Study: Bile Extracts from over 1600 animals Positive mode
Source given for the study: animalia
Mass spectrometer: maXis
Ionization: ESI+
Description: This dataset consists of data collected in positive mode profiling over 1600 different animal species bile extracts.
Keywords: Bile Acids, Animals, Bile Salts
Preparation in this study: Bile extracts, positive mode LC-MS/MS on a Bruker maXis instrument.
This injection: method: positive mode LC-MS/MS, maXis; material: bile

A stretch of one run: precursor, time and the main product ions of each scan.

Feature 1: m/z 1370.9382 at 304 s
432.3088	4.35%
472.3016	100.00%
473.3053	27.73%
474.3078	4.33%
921.6191	11.68%
922.6226	7.45%

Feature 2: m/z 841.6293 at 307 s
339.2672	10.56%
356.2931	4.18%
414.2977	100.00%
415.3014	27.51%
416.3038	4.51%
432.3087	25.12%
433.3128	6.33%

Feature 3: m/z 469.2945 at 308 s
147.1192	5.40%
149.1319	5.88%
158.0828	11.00%
161.1353	9.53%
175.1496	12.79%
177.1283	5.70%
189.1658	8.23%
201.1644	24.16%
215.1796	11.11%
229.1616	5.24%
238.1418	6.38%
252.1582	9.90%
257.1878	5.00%
321.2570	18.84%
339.2657	34.64%
340.2718	12.52%
397.2724	7.40%
414.2979	100.00%
415.3005	33.42%
416.3051	8.15%
452.2435	8.45%
454.2934	16.22%

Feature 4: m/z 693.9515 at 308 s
158.0813	5.84%
201.1663	5.47%
321.2538	4.89%
339.2667	15.22%
414.2971	100.00%
415.3042	39.36%
416.3065	4.03%
432.3087	10.47%
472.3029	78.22%
473.3085	16.97%
488.2647	25.93%
489.2671	7.93%
506.2760	24.17%
507.2760	8.83%
524.2892	12.52%

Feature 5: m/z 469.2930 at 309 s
147.1204	6.43%
149.1342	7.64%
158.0825	11.85%
161.1320	7.62%
163.1129	5.58%
175.1482	8.74%
177.1286	6.94%
189.1607	6.79%
201.1652	22.35%
213.1663	6.53%
215.1807	19.36%
229.1985	5.31%
238.1450	8.33%
252.1614	6.23%
321.2572	16.04%
339.2648	35.18%
340.2703	9.61%
414.2977	100.00%
415.3012	39.40%
416.3051	6.58%
452.2404	5.77%
454.2905	15.50%

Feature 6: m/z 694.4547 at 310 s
158.0833	5.23%
201.1624	7.00%
321.2553	6.40%
339.2693	16.02%
414.2986	100.00%
415.3002	27.93%
416.3070	4.54%
432.2662	4.51%
432.3101	10.91%
472.3016	78.61%
473.3013	18.48%
488.2682	22.03%
489.2852	5.28%
506.2791	28.42%
507.2813	10.77%
524.2934	13.02%

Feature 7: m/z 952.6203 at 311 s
339.2666	7.24%
414.2979	100.00%
415.3041	27.56%
416.3096	4.01%
432.3091	34.50%
433.3102	7.66%
450.3205	6.02%
464.2816	24.72%
465.2843	8.49%
467.2828	4.88%
472.3020	7.62%
500.3351	4.46%

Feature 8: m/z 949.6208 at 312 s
339.2682	7.59%
414.2994	100.00%
415.3015	17.42%
432.3069	28.81%
433.3104	5.74%
450.3182	5.02%
464.2823	39.11%
465.2828	9.66%
467.2833	6.52%
472.2993	10.08%

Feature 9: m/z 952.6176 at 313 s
339.2686	9.59%
387.3226	4.04%
414.2990	100.00%
415.3014	28.10%
416.3103	7.03%
432.3109	35.74%
433.3139	9.96%
450.3135	6.93%
464.2811	36.67%
465.2856	12.05%
472.2990	20.40%
473.3036	5.68%

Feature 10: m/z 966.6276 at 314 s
339.2701	5.72%
383.3305	7.72%
401.3391	15.49%
402.3463	5.40%
414.2983	100.00%
415.3008	26.78%
432.3075	32.69%
433.3080	7.18%
450.3165	6.19%
472.2997	11.05%

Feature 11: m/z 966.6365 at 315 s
339.2682	6.96%
383.3315	7.24%
401.3419	18.99%
414.2986	100.00%
415.3001	23.45%
432.3091	37.13%
433.3107	9.34%
450.3188	6.47%
472.3045	13.11%
473.3061	4.25%

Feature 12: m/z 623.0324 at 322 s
204.9730	4.35%
269.9396	4.93%
289.9405	8.34%
331.9561	11.07%
351.9590	8.05%
353.9574	4.09%
373.9608	4.49%
393.9708	22.54%
395.9665	5.11%
413.9759	17.20%
415.9716	9.14%
455.9853	20.12%
457.9852	5.73%
475.9954	19.99%
477.9861	32.93%
478.9855	4.25%
540.0057	100.00%
541.0072	10.03%
558.0160	30.21%
623.0315	99.05%

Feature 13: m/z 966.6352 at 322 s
339.2697	5.36%
365.3190	5.97%
383.3288	8.20%
401.3410	5.76%
414.2997	100.00%
415.3019	31.25%
416.3080	4.11%
432.3078	35.47%
433.3082	11.75%
441.3335	5.44%
450.3192	7.59%
463.2809	4.43%
481.3004	8.37%

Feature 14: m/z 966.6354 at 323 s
339.2695	6.88%
383.3294	7.23%
414.2991	100.00%
415.3026	31.79%
416.3025	5.55%
432.3088	36.13%
433.3088	8.94%
450.3235	8.29%
481.2968	4.47%

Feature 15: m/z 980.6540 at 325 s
172.0950	4.80%
201.1658	4.11%
321.2565	4.75%
339.2670	11.91%
383.3282	7.78%
414.3031	6.73%
428.3137	100.00%
429.3177	35.91%
430.3187	5.48%
432.3087	4.40%
446.3252	59.96%
447.3260	12.89%
481.2950	4.75%

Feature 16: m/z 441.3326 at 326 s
107.0915	4.95%
109.1023	4.17%
137.1400	4.65%
149.0205	4.89%
159.1175	6.52%
161.1399	7.84%
162.1403	4.28%
175.1350	4.17%
187.1520	7.79%
196.2095	4.04%
202.1625	4.65%
203.1909	4.41%
214.1486	4.28%
256.2200	4.28%
257.1920	6.58%
265.2010	4.59%
268.1931	4.04%
297.2463	6.52%
339.2594	5.25%
374.8383	5.19%
439.2026	5.91%
441.3298	100.00%

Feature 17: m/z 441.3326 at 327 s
135.1173	4.41%
147.1138	8.51%
155.0844	4.76%
159.1183	7.21%
173.1366	8.75%
175.1567	7.80%
176.1230	4.82%
184.0753	4.71%
224.1051	4.53%
271.1573	4.11%
371.2057	6.02%
379.3019	4.17%
391.1602	4.82%
439.2810	5.72%
441.3329	100.00%

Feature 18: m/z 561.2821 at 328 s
142.9403	100.00%
144.9380	4.06%
160.9509	4.70%
441.3328	12.02%
561.2761	11.74%

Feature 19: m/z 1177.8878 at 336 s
357.2769	100.00%
358.2803	26.49%
375.2877	12.13%

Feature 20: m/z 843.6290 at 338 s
149.1338	5.50%
157.0858	8.31%
184.0609	4.83%
201.1644	8.36%
252.1535	5.50%
321.2469	9.48%
323.2722	6.04%
339.2727	8.89%
340.2663	5.41%
357.2720	4.87%
357.2989	5.63%
381.2469	19.85%
387.2950	8.81%
397.3076	7.29%
414.1925	4.74%
414.2990	100.00%
415.3168	48.80%
416.3319	10.95%
419.2257	4.87%
432.3114	24.99%
483.3020	13.82%
494.2953	6.84%

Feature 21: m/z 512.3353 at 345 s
161.1346	2.33%
193.0699	2.21%
199.1511	2.15%
201.1611	2.21%
203.1814	2.67%
325.1672	3.09%
351.3063	2.09%
411.3165	3.43%
412.3144	2.94%
418.9899	3.40%
429.3055	2.37%
429.3394	3.43%
459.3438	2.09%
460.9260	2.21%
462.9592	2.33%
476.2791	2.73%
478.9589	2.37%
490.2484	2.43%
494.2706	2.09%
494.3293	6.64%
495.2740	3.15%
512.3329	100.00%

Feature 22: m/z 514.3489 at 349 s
98.9908	2.72%
100.9382	2.75%
104.1086	25.12%
105.1129	7.26%
125.0004	5.24%
146.9811	6.51%
161.1290	2.81%
181.0299	4.58%
184.0741	63.62%
185.0788	3.89%
208.0713	5.30%
255.2678	2.88%
337.2507	3.04%
339.2685	3.21%
383.3485	3.50%
459.2048	3.14%
462.2549	3.67%
496.3319	9.55%
497.3406	6.81%
512.3347	12.76%
512.3632	12.66%
514.3453	100.00%

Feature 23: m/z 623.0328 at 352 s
287.9465	5.96%
289.9449	5.34%
329.9584	4.68%
331.9551	13.01%
333.9546	6.01%
351.9553	8.08%
353.9539	7.07%
354.9362	7.44%
373.9666	5.37%
393.9674	25.32%
395.9739	5.31%
413.9748	15.58%
415.9689	13.13%
455.9850	17.62%
457.9719	4.62%
475.9942	20.89%
477.9907	37.89%
478.9764	5.67%
540.0076	100.00%
541.0181	9.61%
558.0167	27.22%
623.0342	93.16%

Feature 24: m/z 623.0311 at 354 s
269.9399	5.82%
287.9465	9.49%
289.9474	8.90%
331.9530	9.36%
349.9657	5.53%
351.9579	11.12%
373.9594	7.54%
391.9713	5.74%
393.9692	19.09%
395.9646	6.31%
413.9712	19.09%
415.9732	16.46%
455.9851	20.98%
457.9778	6.47%
475.9951	26.06%
477.9909	38.63%
478.9914	5.33%
540.0050	92.77%
541.0014	14.59%
558.0170	30.17%
559.0275	7.76%
623.0335	100.00%

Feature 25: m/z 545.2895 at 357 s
142.9090	4.01%
142.9402	100.00%
144.9325	5.65%
146.9827	4.34%
159.0841	4.45%
160.9491	6.76%
171.1144	4.28%
180.1458	4.17%
184.0766	16.48%
190.9597	4.06%
339.2829	6.04%
357.1652	4.72%
383.3202	4.17%
386.2056	4.17%
418.9966	4.06%
425.2805	4.17%
459.3533	4.50%
476.9639	5.60%
543.2746	9.89%
545.2821	25.59%

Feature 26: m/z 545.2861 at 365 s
142.9404	100.00%
144.9377	7.79%
545.2879	44.12%

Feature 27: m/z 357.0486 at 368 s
98.9866	34.99%
105.0773	32.91%
106.0897	28.39%
107.0618	37.04%
119.0906	28.81%
140.8196	33.33%
145.1069	61.72%
146.0961	31.27%
161.1363	47.73%
165.0939	43.63%
177.1284	48.14%
201.1624	46.51%
211.1298	32.10%
229.0282	31.27%
296.3415	30.86%
299.1535	36.21%
314.3390	58.45%
324.9835	59.67%
340.3504	100.00%
341.3618	46.51%
342.9904	93.85%
344.9940	70.36%

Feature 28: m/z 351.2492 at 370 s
95.0820	6.30%
184.0750	44.09%
185.0501	4.72%
241.1031	5.05%
264.2669	23.16%
315.1681	4.46%
324.9431	5.58%
336.3261	7.35%
349.1843	5.38%
349.2276	8.80%
351.2465	100.00%

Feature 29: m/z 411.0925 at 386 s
105.0745	5.47%
119.0854	3.35%
131.0935	2.84%
159.1201	7.09%
167.0522	4.28%
170.0536	3.10%
175.1332	2.70%
212.1319	2.95%
224.0549	4.10%
225.0538	18.90%
225.1610	3.45%
226.0467	10.40%
227.0374	29.44%
228.0390	13.72%
229.0143	5.26%
268.9850	3.17%
300.0482	4.97%
301.0567	9.14%
302.0601	7.59%
376.3218	2.92%
395.3076	2.95%
411.0941	100.00%

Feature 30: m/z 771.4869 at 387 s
133.0895	0.54%
292.2376	0.52%
353.2644	1.22%
441.3375	0.59%
472.3031	0.62%
771.4877	100.00%

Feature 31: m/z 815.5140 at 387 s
133.0849	1.04%
161.1298	0.57%
162.1408	0.50%
175.1508	0.67%
184.0734	6.51%
185.0807	1.10%
215.1793	0.60%
235.1770	0.74%
291.2244	0.51%
292.2234	0.54%
339.2523	0.59%
341.2085	0.84%
371.2947	8.37%
372.2972	3.30%
812.5291	0.72%
815.5140	100.00%

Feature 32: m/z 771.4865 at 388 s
291.2317	0.64%
342.2183	0.52%
353.2650	4.29%
421.2318	0.52%
441.3345	0.51%
472.3044	2.16%
473.2965	0.59%
771.4860	100.00%

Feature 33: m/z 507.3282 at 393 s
104.1103	12.10%
125.0031	2.52%
127.0408	1.89%
155.0681	1.76%
171.0640	1.55%
184.0287	0.75%
184.0742	14.33%
215.0815	0.59%
243.1175	1.10%
259.1156	0.62%
262.1017	0.68%
381.1920	0.74%
421.2178	1.21%
507.3281	100.00%

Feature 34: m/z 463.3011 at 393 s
127.0410	1.00%
155.0110	0.95%
188.0706	1.90%
215.0890	0.99%
294.3150	22.24%
295.3178	1.17%
312.3242	4.77%
337.1582	2.99%
377.1869	1.76%
392.2827	1.02%
448.3177	1.61%
463.3001	100.00%

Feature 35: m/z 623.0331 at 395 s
125.9914	7.91%
247.9354	5.35%
283.0222	9.89%
287.9500	6.39%
292.9253	4.98%
331.9536	15.32%
333.9532	5.13%
341.3042	4.51%
351.9590	8.73%
353.9591	6.04%
373.9597	6.81%
393.9678	20.85%
413.9759	16.92%
415.9749	14.98%
455.9923	17.53%
457.9762	4.83%
475.9922	18.35%
477.9873	34.57%
540.0068	100.00%
541.0093	12.56%
558.0143	37.94%
623.0332	78.01%

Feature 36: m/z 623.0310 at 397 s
269.9406	8.29%
283.0190	8.26%
287.9469	8.46%
289.9438	11.64%
331.9452	13.10%
351.9495	9.51%
351.9630	10.75%
353.9529	9.55%
373.9640	7.30%
393.9689	27.31%
394.9741	7.26%
411.9825	6.13%
413.9761	18.13%
415.9715	10.57%
455.9848	25.74%
475.9938	42.44%
477.9879	42.79%
478.9911	6.48%
540.0057	100.00%
541.0064	21.09%
558.0165	39.80%
623.0336	95.38%

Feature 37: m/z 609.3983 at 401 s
106.1213	1.37%
121.0949	1.81%
164.9374	1.74%
175.0739	2.01%
184.0768	5.75%
186.0761	1.72%
215.1936	1.45%
311.2013	1.54%
329.1617	1.87%
333.2542	1.29%
414.2830	3.34%
534.9080	1.60%
534.9667	1.33%
538.9292	1.39%
544.2668	1.85%
551.9980	2.07%
606.0334	1.35%
606.0771	1.45%
607.0098	1.29%
609.3963	100.00%

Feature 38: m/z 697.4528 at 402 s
105.0638	2.03%
119.0669	1.77%
146.9697	1.80%
152.1194	1.85%
159.0260	2.65%
171.0465	1.80%
184.0776	2.94%
187.1099	1.82%
188.9213	2.39%
213.1530	1.98%
342.2862	1.74%
357.2390	1.77%
371.1576	3.04%
414.3016	2.91%
426.2049	1.80%
473.3117	1.74%
538.2067	2.45%
622.0292	2.11%
655.2212	1.87%
694.4616	1.82%
695.1209	1.85%
697.4529	100.00%

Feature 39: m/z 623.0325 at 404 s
176.9898	8.79%
203.0522	9.36%
265.0078	17.05%
283.0173	36.91%
331.9512	17.53%
341.3052	39.83%
342.3100	10.19%
351.9547	11.10%
353.9607	9.85%
393.9676	36.34%
413.9778	13.29%
415.9669	19.90%
443.2517	25.35%
444.2525	13.12%
455.9863	23.26%
461.2656	9.78%
475.9885	25.70%
477.9846	37.48%
540.0038	100.00%
540.9974	11.17%
558.0160	29.50%
623.0323	99.03%

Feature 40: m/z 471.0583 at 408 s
95.0918	41.11%
130.0899	46.12%
149.1020	37.23%
184.0786	37.77%
248.0818	41.11%
344.9768	100.00%
368.3567	42.21%
386.3599	41.67%
454.2938	90.58%
468.3569	42.77%
471.0597	73.88%

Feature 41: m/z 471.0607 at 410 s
95.0897	100.00%
132.9900	66.41%
147.0762	70.02%
147.1182	60.01%
196.0436	47.85%
369.3445	64.31%
426.2203	51.42%
454.2888	94.29%
471.0639	55.71%

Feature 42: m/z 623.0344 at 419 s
287.9512	4.46%
289.9421	7.28%
311.9528	4.48%
331.9555	11.35%
333.9468	5.40%
351.9580	6.75%
352.9533	5.42%
353.9572	5.91%
373.9636	4.71%
393.9709	25.19%
395.9680	4.99%
413.9731	14.09%
415.9703	11.15%
455.9866	15.61%
457.9787	5.77%
475.9940	20.54%
477.9869	35.36%
540.0037	82.85%
541.0036	10.64%
558.0243	23.20%
621.0815	11.87%
623.0336	100.00%

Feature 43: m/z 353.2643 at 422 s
95.0780	5.98%
109.0733	5.83%
125.0013	16.91%
147.0807	6.43%
147.1147	5.46%
184.0747	100.00%
264.2690	39.26%
265.2768	12.12%

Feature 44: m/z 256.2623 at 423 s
97.0721	12.02%
102.0913	6.46%
121.0993	9.43%
131.0958	6.99%
135.1184	10.19%
149.1008	5.78%
149.1405	10.64%
153.1200	7.38%
159.1648	5.25%
165.0994	5.63%
172.1695	6.99%
256.2620	100.00%

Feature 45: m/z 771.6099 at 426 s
353.2632	100.00%
354.2678	22.08%
441.3313	47.39%
442.3330	13.13%
459.3442	4.86%

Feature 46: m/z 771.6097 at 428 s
353.2649	100.00%
354.2661	24.48%
441.3316	43.60%
442.3369	13.57%
459.3444	5.47%

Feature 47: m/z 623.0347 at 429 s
204.9712	6.38%
267.9428	6.60%
269.9297	6.70%
289.9445	9.64%
290.9323	7.04%
291.9434	7.95%
307.9557	6.02%
331.9542	10.62%
351.9510	8.66%
393.9727	24.26%
413.9742	16.26%
415.9737	18.83%
416.9663	6.31%
455.9839	20.30%
457.9860	8.46%
475.9864	21.68%
477.9869	35.54%
540.0059	100.00%
541.0139	11.89%
558.0182	29.16%
621.0814	12.99%
623.0264	78.07%

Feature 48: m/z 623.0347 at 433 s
269.9327	4.80%
289.9448	6.57%
331.9570	11.68%
343.1951	21.53%
349.2076	6.39%
351.9587	6.70%
353.9554	8.97%
361.2001	7.07%
373.9698	5.27%
393.9712	20.66%
413.9735	18.24%
415.9707	12.63%
455.9910	15.54%
457.9870	6.76%
475.9936	16.42%
477.9909	33.71%
540.0049	100.00%
541.0071	6.99%
558.0167	38.17%
559.0208	5.42%
621.1057	4.80%
623.0329	77.96%

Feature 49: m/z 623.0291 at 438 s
204.9705	5.56%
289.9401	9.96%
291.9445	5.77%
329.9557	7.18%
331.9539	15.44%
333.9533	6.04%
351.9557	11.30%
353.9488	6.08%
393.9664	24.48%
395.9684	5.16%
413.9772	16.93%
415.9721	14.28%
455.9882	22.67%
457.9864	10.80%
475.9933	23.71%
477.9884	42.64%
540.0045	100.00%
541.0084	12.27%
558.0091	38.05%
559.0236	6.99%
621.0811	7.20%
623.0306	81.85%

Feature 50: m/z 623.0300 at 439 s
168.0056	6.55%
247.9400	5.83%
287.9440	8.53%
289.9413	6.26%
290.9199	5.45%
331.9457	12.96%
351.9569	12.47%
353.9604	5.47%
393.9679	27.18%
413.9224	5.41%
413.9811	15.19%
415.9664	10.90%
455.9818	14.30%
457.9796	5.43%
475.9915	18.30%
477.9869	39.20%
478.9688	5.98%
540.0027	100.00%
541.0084	11.89%
558.0262	23.72%
621.0823	9.07%
623.0300	87.61%

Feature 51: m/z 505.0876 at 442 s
149.0456	13.76%
167.0565	65.33%
168.0566	4.06%
169.0472	4.28%
225.0451	6.74%
299.0633	5.42%
344.9671	4.82%
400.9851	42.94%
401.9829	11.29%
402.9619	20.17%
403.9563	6.26%
418.9930	100.00%
419.9912	49.15%
420.9954	22.22%
421.9928	6.41%

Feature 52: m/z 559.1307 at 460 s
167.0147	0.62%
184.0756	0.61%
223.0189	0.94%
223.0593	1.61%
224.0580	0.66%
224.9918	0.51%
225.0463	2.22%
226.0501	0.51%
227.0429	1.87%
228.0529	0.51%
286.0018	0.63%
287.0085	1.77%
299.0605	1.32%
300.0559	0.73%
301.0525	1.49%
302.0588	0.54%
355.0529	0.59%
357.0629	2.10%
358.0669	1.60%
359.2401	0.82%
378.2886	0.91%
559.1306	100.00%

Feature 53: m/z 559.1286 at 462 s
95.0932	3.67%
101.0698	2.42%
167.0136	3.53%
176.0752	2.85%
201.0853	2.75%
223.0505	2.46%
223.0688	2.53%
225.0486	5.45%
227.0156	2.42%
227.0377	3.56%
285.0074	3.71%
286.0211	3.46%
300.0661	4.88%
301.0559	5.45%
305.0087	2.46%
341.2314	3.35%
353.1031	2.75%
359.2541	3.39%
557.3857	4.35%
559.1310	100.00%

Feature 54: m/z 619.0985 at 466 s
125.9942	7.42%
168.0054	6.98%
269.9377	10.75%
285.9445	7.42%
289.9465	8.03%
290.9222	6.45%
331.9530	17.15%
351.9573	13.29%
373.9601	8.78%
391.9804	9.26%
393.9348	7.11%
393.9753	23.08%
395.9647	7.42%
413.9713	10.18%
415.9706	19.21%
455.9817	24.08%
475.9955	31.10%
477.9906	41.77%
540.0049	100.00%
541.0139	15.10%
558.0142	41.99%
619.0962	96.48%

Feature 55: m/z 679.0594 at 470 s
95.0955	3.37%
123.0022	3.63%
149.0501	3.16%
155.0301	2.90%
167.0503	3.45%
169.0561	4.35%
200.9510	13.90%
242.0692	2.94%
270.9747	4.48%
276.0577	3.33%
536.9576	5.84%
537.9633	5.16%
544.2800	3.07%
676.4844	4.26%
677.1119	4.31%
679.0607	100.00%

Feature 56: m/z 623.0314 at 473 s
274.9299	8.81%
287.9473	7.63%
289.9484	9.88%
309.9426	11.87%
311.9422	7.82%
329.9631	8.28%
331.9388	9.12%
351.9528	13.16%
373.9639	8.32%
393.9648	17.92%
413.9752	23.41%
415.9763	12.02%
455.9880	29.26%
475.9906	37.69%
477.9900	45.78%
478.9807	9.00%
540.0048	100.00%
541.0137	13.77%
558.0175	42.15%
620.0997	16.86%
621.0963	32.31%
623.0320	83.52%

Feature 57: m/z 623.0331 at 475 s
216.9243	7.30%
287.9510	7.41%
289.9229	7.41%
289.9513	12.16%
329.9553	11.46%
331.9532	9.71%
333.9391	10.82%
351.9590	10.60%
391.9767	9.60%
393.9698	27.28%
413.9674	17.43%
415.9381	8.75%
415.9759	14.94%
455.9898	26.66%
475.9997	24.10%
477.9268	17.84%
477.9849	48.92%
540.0032	92.97%
541.0052	14.02%
558.0198	35.19%
621.0984	20.35%
623.0311	100.00%

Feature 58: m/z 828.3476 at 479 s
104.0994	5.08%
124.9950	4.94%
146.9823	10.69%
184.0400	20.04%
184.0730	100.00%
185.0703	15.99%
274.0623	5.60%
283.2584	4.94%
320.8643	4.94%
329.2283	6.63%
352.8825	5.75%
365.2412	5.08%
443.3461	5.16%
472.3011	5.67%
642.6310	5.31%
753.3217	7.07%
826.2180	5.97%
826.2950	18.93%
828.3375	25.49%

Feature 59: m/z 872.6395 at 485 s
146.9832	9.77%
184.0752	11.18%
184.8934	8.29%
193.1253	5.87%
200.9223	5.24%
201.1651	6.73%
226.9505	9.30%
298.0382	5.55%
329.2500	6.10%
462.2498	5.24%
464.2903	9.93%
465.1860	6.34%
465.2912	5.79%
472.2972	15.25%
490.3147	5.47%
596.9393	6.65%
808.5837	11.33%
872.6351	100.00%

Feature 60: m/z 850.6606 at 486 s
145.1062	4.60%
146.9803	7.16%
175.1572	5.34%
201.1642	8.27%
213.1627	4.41%
226.9636	4.29%
241.1983	4.47%
255.2120	12.62%
321.2542	8.92%
339.2677	15.73%
365.3190	20.72%
366.3228	9.17%
383.3331	16.33%
384.3350	8.89%
414.3009	100.00%
415.3035	26.27%
416.3063	4.66%
432.3040	7.31%
433.3125	5.37%
599.5012	4.69%
782.5703	7.10%
848.0762	5.22%

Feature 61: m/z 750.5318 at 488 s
184.0733	12.23%
226.9556	4.42%
454.2940	7.31%
455.2943	4.45%
472.3033	100.00%
473.3017	35.94%
474.3120	4.86%
750.5280	10.14%

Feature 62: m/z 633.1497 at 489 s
158.9635	0.86%
214.0726	0.56%
223.0662	0.88%
225.0511	1.74%
226.0488	0.54%
226.9498	2.17%
264.2633	0.84%
285.0138	1.17%
286.9973	1.08%
299.0575	1.32%
301.0549	1.39%
355.0604	0.57%
356.0788	0.98%
357.0732	1.24%
357.1810	0.72%
358.0652	0.89%
360.0381	0.84%
361.0236	0.54%
373.0943	0.55%
494.2762	0.69%
631.4789	0.90%
633.1488	100.00%

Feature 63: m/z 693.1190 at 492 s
109.1076	1.77%
129.9560	1.92%
171.1147	1.90%
176.0690	2.45%
184.8905	1.95%
216.9264	2.50%
226.9521	3.11%
239.1088	2.00%
299.1337	2.19%
301.1150	2.40%
303.1497	2.27%
352.8890	1.87%
413.2629	7.51%
420.8663	1.77%
420.9529	3.11%
492.0552	2.66%
691.3945	1.87%
693.1158	100.00%
